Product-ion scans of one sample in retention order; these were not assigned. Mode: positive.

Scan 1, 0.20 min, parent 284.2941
- Tall (above 20% of base peak): 238.9140 / 249.2831 / 266.2330 / 267.2101
- Medium (5-20%): 150.1691 / 166.1435 / 168.1716 / 178.0037 / 182.0935 / 187.0276 / 207.0548 / 213.2241 / 224.1255 / 227.0077 / 242.0034 / 242.9599 / 250.0423 / 252.2051

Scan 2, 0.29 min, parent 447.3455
- Tall (above 20% of base peak): 141.0811 / 289.1146 / 307.1687 / 429.1044 / 430.1282 / 431.1778
- Medium (5-20%): 99.0618 / 148.9072 / 343.0677 / 384.2882 / 389.1964 / 402.1880 / 403.0737 / 412.1085 / 420.0753
- Short (below 5%): 277.9635 / 287.9013 / 386.1507

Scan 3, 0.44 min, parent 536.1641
- Tall (above 20% of base peak): 149.0446 / 281.0507 / 299.0612 / 344.9761 / 415.0356
- Medium (5-20%): 167.0554 / 221.0841 / 223.0630 / 326.9633 / 341.0161 / 359.0285
- Short (below 5%): 147.0655 / 239.0940

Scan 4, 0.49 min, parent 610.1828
- Tall (above 20% of base peak): 221.0840 / 285.0089 / 355.0693
- Medium (5-20%): 149.0445 / 239.0946 / 281.0505 / 299.0612 / 400.9839 / 415.0362 / 418.9964
- Short (below 5%): 167.0555 / 344.9774

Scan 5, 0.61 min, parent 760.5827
- Tall (above 20% of base peak): 184.0249
- Medium (5-20%): 281.0503 / 281.9843 / 283.1733 / 429.0930 / 430.1112 / 431.1379 / 503.2805 / 504.2021 / 505.1287 / 575.5168 / 606.7680 / 742.2834 / 743.2780
- Short (below 5%): 341.0317

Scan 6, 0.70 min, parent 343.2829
- Tall (above 20% of base peak): 118.9811 / 231.1767 / 240.3000 / 243.0851 / 282.9825 / 298.1852 / 325.0898
- Medium (5-20%): 101.1381 / 203.0870 / 245.2336 / 248.9894 / 258.8050 / 269.2003 / 280.2681 / 298.8702 / 301.8867 / 314.9821 / 326.2673

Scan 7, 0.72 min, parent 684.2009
- Tall (above 20% of base peak): 149.0445 / 221.0844 / 285.0086 / 299.0608 / 341.0168 / 355.0694 / 359.0277 / 429.0886
- Medium (5-20%): 167.0550 / 199.2324 / 225.0425 / 227.9902 / 239.0931 / 266.9960 / 281.0505 / 400.9847 / 418.9929 / 465.0404

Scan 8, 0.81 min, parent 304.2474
- Tall (above 20% of base peak): 165.0369 / 223.0502 / 259.8710 / 260.9004 / 286.7646
- Medium (5-20%): 113.1333 / 164.2082 / 202.1415 / 227.1918 / 245.1368 / 247.0323 / 259.2627 / 273.9623
- Short (below 5%): 129.0124 / 173.1725

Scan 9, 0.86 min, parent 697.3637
- Tall (above 20% of base peak): 339.9750 / 553.6144 / 599.5142 / 653.5406 / 678.8638 / 679.5933 / 680.4319
- Medium (5-20%): 305.3402 / 512.4364 / 577.4085 / 598.9048 / 600.1761 / 634.7919 / 636.8971 / 651.2728 / 652.3769 / 661.2751 / 688.3444

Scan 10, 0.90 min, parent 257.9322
- Tall (above 20% of base peak): 213.2516 / 214.1024 / 240.1310 / 241.2108
- Medium (5-20%): 123.1507 / 144.0220 / 160.0272 / 185.1948 / 185.8654 / 189.1057 / 191.2393 / 195.1688 / 215.7545 / 216.9882 / 239.1952
- Short (below 5%): 99.0249 / 184.0809 / 230.0290

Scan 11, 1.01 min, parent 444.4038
- Tall (above 20% of base peak): 358.8720 / 381.2372 / 398.9476 / 399.7245 / 400.7782 / 426.0624 / 426.7641 / 429.1107
- Medium (5-20%): 269.1096 / 284.7779 / 326.1578 / 326.7931 / 346.0595 / 362.9486 / 385.3570 / 386.9030 / 427.4543 / 435.2108

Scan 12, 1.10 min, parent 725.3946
- Tall (above 20% of base peak): 333.6962 / 340.2715 / 351.2440 / 364.2894 / 627.7302 / 666.9346 / 680.1335 / 706.6892 / 707.4696 / 708.3478
- Medium (5-20%): 539.5647 / 540.4357 / 627.0635 / 661.6790 / 663.6508 / 665.7635 / 681.8474 / 690.3770

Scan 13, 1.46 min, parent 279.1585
- Tall (above 20% of base peak): 204.9546
- Medium (5-20%): 148.9944 / 166.9450 / 261.0776

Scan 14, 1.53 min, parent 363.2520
- Tall (above 20% of base peak): 99.0636 / 148.9921 / 246.9977 / 265.0941
- Medium (5-20%): 344.6993

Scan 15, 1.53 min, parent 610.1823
- Tall (above 20% of base peak): 221.0839 / 285.0090 / 355.0691
- Medium (5-20%): 149.0446 / 239.0941 / 281.0503 / 299.0611 / 400.9836 / 415.0353 / 418.9920

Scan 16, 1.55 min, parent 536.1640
- Tall (above 20% of base peak): 149.0446 / 281.0506 / 299.0611 / 344.9758 / 415.0354
- Medium (5-20%): 167.0551 / 221.0847 / 223.0631 / 239.0941 / 341.0171 / 359.0279
- Short (below 5%): 326.9658

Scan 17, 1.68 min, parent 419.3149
- Tall (above 20% of base peak): 127.0943 / 275.0562 / 293.0804
- Medium (5-20%): 148.9824 / 358.6769 / 401.0366 / 402.2075
- Short (below 5%): 265.1967

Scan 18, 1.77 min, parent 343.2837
- Tall (above 20% of base peak): 231.0476 / 242.9972 / 324.8906
- Medium (5-20%): 100.9543 / 113.0308 / 119.0121 / 198.9930 / 202.8176 / 225.0140 / 227.1195 / 240.1282 / 280.2766 / 284.3220 / 284.9427 / 298.2008 / 298.9897 / 301.7471 / 326.2363

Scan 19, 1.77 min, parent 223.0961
- Tall (above 20% of base peak): 164.9576
- Medium (5-20%): 128.9533 / 182.8943 / 182.9674
- Short (below 5%): 106.9048 / 164.9200 / 165.0548 / 196.9330 / 205.1590 / 207.0313

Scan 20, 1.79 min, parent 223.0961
- Tall (above 20% of base peak): 177.0556 / 205.1753
- Medium (5-20%): 149.0529 / 178.9958 / 207.0521
- Short (below 5%): 163.2115 / 206.0437

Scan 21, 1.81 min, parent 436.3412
- Tall (above 20% of base peak): 98.9842 / 210.9493
- Medium (5-20%): 128.9534 / 160.0406 / 165.1705 / 166.0791 / 212.9468 / 264.1504 / 292.0733 / 324.9177
- Short (below 5%): 202.9445 / 260.1811 / 406.7997

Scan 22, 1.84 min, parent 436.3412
- Tall (above 20% of base peak): 391.2216
- Medium (5-20%): 322.8810 / 323.9272 / 324.9644
- Short (below 5%): 419.2563

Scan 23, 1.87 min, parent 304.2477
- Tall (above 20% of base peak): 128.9532 / 164.9202
- Medium (5-20%): 106.8539 / 218.8645 / 225.0825 / 278.8251

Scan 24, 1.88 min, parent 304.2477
- Tall (above 20% of base peak): 113.0043 / 164.9840 / 206.9710 / 260.0266 / 286.2491 / 287.2029
- Medium (5-20%): 161.1827 / 163.1141 / 187.1595 / 202.0959 / 212.9662 / 216.1326 / 243.8807 / 258.7510 / 260.8759 / 262.2342
- Short (below 5%): 95.9857 / 267.7495

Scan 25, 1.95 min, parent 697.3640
- Tall (above 20% of base peak): 323.3272 / 339.9451 / 599.4555 / 611.8201 / 679.1913 / 680.2978
- Medium (5-20%): 305.3334 / 315.1872 / 390.9970 / 454.4354 / 520.4114 / 554.4705 / 580.9316 / 613.0150 / 616.7228 / 626.9739 / 652.4755 / 662.3273

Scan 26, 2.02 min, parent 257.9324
- Tall (above 20% of base peak): 240.2170 / 241.0944
- Medium (5-20%): 97.0844 / 125.0062 / 173.1038 / 174.0678 / 216.8998 / 222.9130 / 229.1980
- Short (below 5%): 186.1324 / 199.2039 / 230.0993 / 231.2637 / 235.1241 / 242.9195

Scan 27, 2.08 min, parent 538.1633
- Tall (above 20% of base peak): 505.1311 / 521.1223
- Medium (5-20%): 281.1083 / 282.9991 / 519.8896

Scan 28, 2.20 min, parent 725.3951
- Tall (above 20% of base peak): 333.3753 / 340.0931 / 351.2881 / 527.1648 / 585.0691 / 627.6285 / 639.4683 / 681.1014 / 689.1439 / 706.6960 / 707.8506 / 708.5468
- Medium (5-20%): 364.2183 / 540.2798 / 557.6101 / 601.2627 / 638.2676 / 715.6516

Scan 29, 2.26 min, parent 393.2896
- Tall (above 20% of base peak): 114.1482 / 149.0188 / 150.1161 / 150.9830 / 263.0849 / 280.1345 / 281.1432 / 330.1780 / 348.8747 / 375.2818
- Medium (5-20%): 154.9524 / 262.2170 / 264.9868 / 279.1429 / 308.0331 / 334.7445 / 357.2909 / 376.2755

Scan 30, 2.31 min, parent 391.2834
- Tall (above 20% of base peak): 113.0826 / 148.9664 / 166.9331 / 279.0925
- Medium (5-20%): 71.0826 / 261.1005

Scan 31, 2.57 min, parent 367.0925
- Tall (above 20% of base peak): 308.9286 / 340.0749 / 349.1898
- Medium (5-20%): 187.0594 / 286.8463
- Short (below 5%): 117.0989 / 282.9471 / 285.1309 / 331.1912

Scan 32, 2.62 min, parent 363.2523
- Tall (above 20% of base peak): 99.0571 / 246.9810
- Medium (5-20%): 148.9423 / 265.0757 / 344.9584

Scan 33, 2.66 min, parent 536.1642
- Tall (above 20% of base peak): 149.0448 / 281.0510 / 299.0615 / 344.9760 / 415.0365
- Medium (5-20%): 167.0552 / 221.0840 / 223.0633 / 326.9660 / 341.0179 / 359.0277
- Short (below 5%): 147.0661 / 225.0440

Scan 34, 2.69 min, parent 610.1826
- Tall (above 20% of base peak): 149.0446 / 221.0840 / 239.0948 / 281.0506 / 285.0092 / 299.0613 / 355.0698 / 400.9843
- Medium (5-20%): 167.0556 / 225.0434 / 266.9980 / 268.9796 / 344.9772 / 418.9942

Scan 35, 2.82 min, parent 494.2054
- Tall (above 20% of base peak): 338.3286 / 449.1573 / 476.1348
- Medium (5-20%): 431.2919 / 436.2696 / 477.2447 / 485.8511
- Short (below 5%): 482.4379

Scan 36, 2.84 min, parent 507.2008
- Tall (above 20% of base peak): 444.3264 / 462.1645 / 489.3347 / 490.2918
- Medium (5-20%): 194.9625 / 219.1447 / 296.1633 / 326.1317 / 426.3950 / 449.3090 / 451.1531 / 463.4059 / 471.5577 / 472.1875 / 475.2644 / 477.3732 / 496.2661 / 499.1222

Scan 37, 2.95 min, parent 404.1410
- Tall (above 20% of base peak): 268.0983 / 305.9424 / 323.1830 / 341.2375 / 358.3471 / 359.1931 / 360.1403 / 372.0965 / 385.2272 / 386.1371 / 387.0578
- Medium (5-20%): 212.9249 / 232.1345 / 297.3354 / 300.3631 / 342.1945 / 345.1943 / 361.0466

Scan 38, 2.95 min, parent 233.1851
- Tall (above 20% of base peak): 121.1008 / 215.1423 / 233.1887
- Medium (5-20%): 106.8540 / 119.0834 / 135.0795 / 135.1162 / 163.0752 / 215.1061

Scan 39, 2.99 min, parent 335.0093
- Tall (above 20% of base peak): 261.1491 / 317.2640 / 318.1119
- Medium (5-20%): 137.0715 / 145.0233 / 171.1775 / 189.1441 / 222.0830 / 231.1922 / 235.0592 / 254.2144 / 271.1079 / 275.2246 / 279.1517 / 285.2816 / 288.1878 / 289.2297 / 290.1320

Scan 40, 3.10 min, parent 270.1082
- Tall (above 20% of base peak): 136.0615 / 137.0649 / 270.1092
- Medium (5-20%): 138.0681

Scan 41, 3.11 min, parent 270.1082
- Tall (above 20% of base peak): 135.9754 / 136.9554 / 138.0585
- Medium (5-20%): 252.2109

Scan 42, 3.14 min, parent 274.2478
- Tall (above 20% of base peak): 195.9991 / 221.2610 / 224.1252 / 242.1669 / 256.3072 / 257.2261
- Medium (5-20%): 109.1084 / 188.9401 / 198.1492 / 202.9833 / 211.0979 / 215.1191 / 218.0179 / 225.0276 / 228.1848 / 229.1935 / 239.1799

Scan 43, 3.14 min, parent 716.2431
- Tall (above 20% of base peak): 103.0389 / 133.0856 / 136.0615 / 177.1116 / 184.0735
- Medium (5-20%): 116.9655 / 131.0698 / 131.9818 / 132.0770 / 147.0643 / 175.0955 / 235.1187 / 268.1030 / 341.3025 / 422.0050 / 621.7668

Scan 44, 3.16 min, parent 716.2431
- Tall (above 20% of base peak): 268.1162 / 656.4863 / 671.4580 / 697.4921 / 698.4395 / 699.5717
- Medium (5-20%): 323.2609 / 369.2739 / 411.1810 / 448.1750 / 562.6201 / 563.3677 / 569.0844 / 598.4156 / 617.6989 / 618.7195 / 672.4348 / 679.6396

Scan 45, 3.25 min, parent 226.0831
- Tall (above 20% of base peak): 209.1168
- Medium (5-20%): 112.0505 / 163.1115 / 181.1220 / 191.1064 / 208.1327
- Short (below 5%): 135.1166

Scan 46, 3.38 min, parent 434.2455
- Tall (above 20% of base peak): 268.9357 / 269.9274 / 434.2420
- Medium (5-20%): 285.9516 / 351.9496
- Short (below 5%): 350.9602

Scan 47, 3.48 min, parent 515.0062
- Tall (above 20% of base peak): 432.7473 / 470.8356 / 483.1989 / 484.3101 / 497.1050 / 498.1284
- Medium (5-20%): 305.2964 / 331.2542 / 383.9120 / 402.8434 / 404.9457 / 412.6561 / 439.0093 / 456.5018 / 475.0788 / 494.9739 / 496.5045 / 508.7521

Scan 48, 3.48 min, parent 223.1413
- Tall (above 20% of base peak): 223.1416
- Medium (5-20%): 207.1495
- Short (below 5%): 106.8523 / 107.1284 / 133.1316 / 156.9521 / 165.0537 / 182.8894

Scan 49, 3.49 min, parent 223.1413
- Tall (above 20% of base peak): 177.0973 / 195.1416 / 205.1120 / 207.0621
- Medium (5-20%): 113.0007 / 123.1055 / 135.1758 / 153.1157 / 161.9991 / 163.1644 / 165.1193 / 167.2113 / 182.0979 / 187.1123
- Short (below 5%): 159.0138 / 161.1836

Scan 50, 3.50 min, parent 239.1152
- Tall (above 20% of base peak): 133.0183 / 177.0395 / 221.1392
- Medium (5-20%): 151.1816 / 193.1502 / 195.1588 / 203.1803
- Short (below 5%): 194.0314 / 211.0887

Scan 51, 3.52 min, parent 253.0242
- Tall (above 20% of base peak): 195.0791 / 207.1515 / 217.0953 / 235.0807
- Medium (5-20%): 137.0480 / 155.1271 / 165.1637 / 175.1718 / 176.9098 / 179.0217 / 181.1264 / 191.1111 / 193.0640 / 197.2458 / 211.1058 / 225.1006 / 235.8736
- Short (below 5%): 125.1123

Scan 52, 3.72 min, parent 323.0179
- Tall (above 20% of base peak): 208.9102 / 210.9643 / 212.9771 / 264.9842 / 294.0859 / 305.0971
- Medium (5-20%): 137.0203 / 179.1591 / 195.0902 / 207.2546 / 234.1177 / 235.1736 / 277.2534 / 280.9628 / 287.2594 / 289.2764 / 291.2272 / 292.7830

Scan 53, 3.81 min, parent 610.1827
- Tall (above 20% of base peak): 221.0839 / 285.0093 / 355.0690
- Medium (5-20%): 149.0445 / 239.0943 / 281.0507 / 299.0611 / 400.9836 / 415.0353 / 418.9966
- Short (below 5%): 344.9756

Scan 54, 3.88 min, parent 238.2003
- Tall (above 20% of base peak): 125.0151 / 179.0619 / 207.0568 / 220.0882 / 221.1271 / 221.1647
- Medium (5-20%): 128.1070 / 220.1320

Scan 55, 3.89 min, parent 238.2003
- Tall (above 20% of base peak): 193.1063 / 220.0270
- Medium (5-20%): 207.1186 / 221.1064

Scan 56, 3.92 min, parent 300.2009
- Tall (above 20% of base peak): 282.1378 / 283.1320
- Medium (5-20%): 136.0731 / 201.1343 / 213.1497 / 241.1154 / 264.2366 / 268.2485
- Short (below 5%): 128.9559 / 193.9844 / 219.0412 / 265.1454

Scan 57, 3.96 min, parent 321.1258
- Tall (above 20% of base peak): 303.1584
- Medium (5-20%): 210.9771 / 258.1693 / 289.1586 / 304.2497
- Short (below 5%): 177.0417 / 189.1409 / 276.1813

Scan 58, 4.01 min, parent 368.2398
- Tall (above 20% of base peak): 350.2789 / 351.1934 / 368.2356
- Medium (5-20%): 210.1386 / 266.0960 / 305.1867 / 323.1984 / 327.1312 / 332.0808 / 333.3287 / 336.2409
- Short (below 5%): 308.2077 / 310.3190 / 360.2462

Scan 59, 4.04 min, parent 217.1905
- Tall (above 20% of base peak): 111.0438 / 155.0700 / 173.0806 / 217.1938
- Medium (5-20%): 101.0609 / 175.1118 / 199.1093 / 199.1472
- Short (below 5%): 111.0804 / 155.1059

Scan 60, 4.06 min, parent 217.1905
- Tall (above 20% of base peak): 172.1373 / 199.0428
- Medium (5-20%): 155.0452 / 173.0793 / 199.9677
- Short (below 5%): 143.1710

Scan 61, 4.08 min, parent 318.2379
- Tall (above 20% of base peak): 300.1276
- Medium (5-20%): 130.1075 / 208.9215 / 216.1734 / 221.0276 / 230.2046 / 233.0977 / 246.7796 / 255.1642 / 264.2153 / 270.1475 / 271.7393 / 272.7845 / 283.2567 / 286.1065 / 286.9416 / 290.0265 / 301.1370

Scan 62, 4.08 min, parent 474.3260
- Tall (above 20% of base peak): 133.0857 / 177.1119 / 283.1749
- Medium (5-20%): 117.0909 / 216.1208 / 221.1093 / 260.1123
- Short (below 5%): 131.0710

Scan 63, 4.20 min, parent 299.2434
- Tall (above 20% of base peak): 241.1251 / 267.1922 / 281.1666 / 282.1656
- Medium (5-20%): 199.0655 / 235.1376 / 253.2524 / 263.2553
- Short (below 5%): 236.2134 / 254.1918

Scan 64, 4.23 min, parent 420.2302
- Tall (above 20% of base peak): 384.1605 / 402.1769
- Medium (5-20%): 245.0807 / 249.0169 / 250.1533 / 263.0144 / 276.1524 / 357.2305 / 375.2772 / 403.3480

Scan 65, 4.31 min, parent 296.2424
- Tall (above 20% of base peak): 251.1393 / 278.1916 / 279.1721
- Medium (5-20%): 261.2506

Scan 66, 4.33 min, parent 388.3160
- Tall (above 20% of base peak): 138.1274 / 221.1101 / 231.0691 / 350.2288 / 352.2442
- Medium (5-20%): 115.1423 / 189.0871 / 204.8758 / 266.1647 / 275.0940 / 335.2284 / 342.1048 / 346.2380

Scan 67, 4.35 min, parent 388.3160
- Tall (above 20% of base peak): 312.1855 / 330.1562 / 370.1704
- Medium (5-20%): 294.2114 / 325.1682 / 352.2424 / 371.1436
- Short (below 5%): 221.0817 / 343.1949 / 356.2099

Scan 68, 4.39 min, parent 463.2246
- Tall (above 20% of base peak): 445.0634 / 446.1797
- Medium (5-20%): 196.9996 / 352.2815 / 400.2594 / 405.2676 / 418.4500 / 428.2570 / 431.2894 / 447.3876
- Short (below 5%): 133.0402 / 354.1298 / 429.2451

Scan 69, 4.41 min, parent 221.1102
- Tall (above 20% of base peak): 133.1562 / 157.0591 / 175.1039 / 203.0934 / 204.1887
- Medium (5-20%): 81.1077 / 97.0423 / 123.0579 / 137.0800 / 147.1448 / 161.0405 / 165.0934 / 171.1105 / 193.1279 / 206.1662

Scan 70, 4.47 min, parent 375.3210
- Tall (above 20% of base peak): 233.0837 / 234.0871
- Medium (5-20%): 171.1488 / 172.1325 / 172.1527 / 204.0570 / 205.0605 / 216.0965 / 217.1006 / 257.1316 / 307.1718 / 358.1769
- Short (below 5%): 357.1986

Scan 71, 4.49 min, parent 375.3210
- Tall (above 20% of base peak): 172.0904 / 294.2086 / 312.2019 / 357.1893
- Medium (5-20%): 212.1756 / 216.1388 / 217.1181 / 234.0903 / 307.1959 / 330.2578 / 339.2481 / 358.2173
- Short (below 5%): 305.2752

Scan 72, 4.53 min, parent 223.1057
- Tall (above 20% of base peak): 177.1639 / 205.1220 / 206.1561
- Medium (5-20%): 179.0472 / 191.1299 / 207.2085
- Short (below 5%): 150.1138

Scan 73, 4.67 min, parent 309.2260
- Tall (above 20% of base peak): 117.0099 / 175.0642 / 193.1162 / 233.0697 / 251.0869 / 291.0828
- Medium (5-20%): 115.0442 / 292.1793
- Short (below 5%): 279.0846

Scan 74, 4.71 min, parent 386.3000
- Tall (above 20% of base peak): 323.0358 / 328.2107 / 341.1534 / 350.2207 / 368.2961 / 369.1379
- Medium (5-20%): 194.0401 / 195.1164 / 221.2106 / 255.2657 / 277.1502 / 295.2050 / 310.3071 / 326.0799 / 337.2152 / 340.2118 / 348.2332 / 351.1978

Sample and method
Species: Mus musculus
Acquired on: LTQ Orbitrap Velos
Run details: strain: C57BL/6J; time: 6 days; material: brain cortex; treatment: West Nile virus E218A mutant; method: LC-MS/MS lipidomics, positive mode, C18 150 mm; extract: MPLEx chloroform/methanol, lipid phase
Project: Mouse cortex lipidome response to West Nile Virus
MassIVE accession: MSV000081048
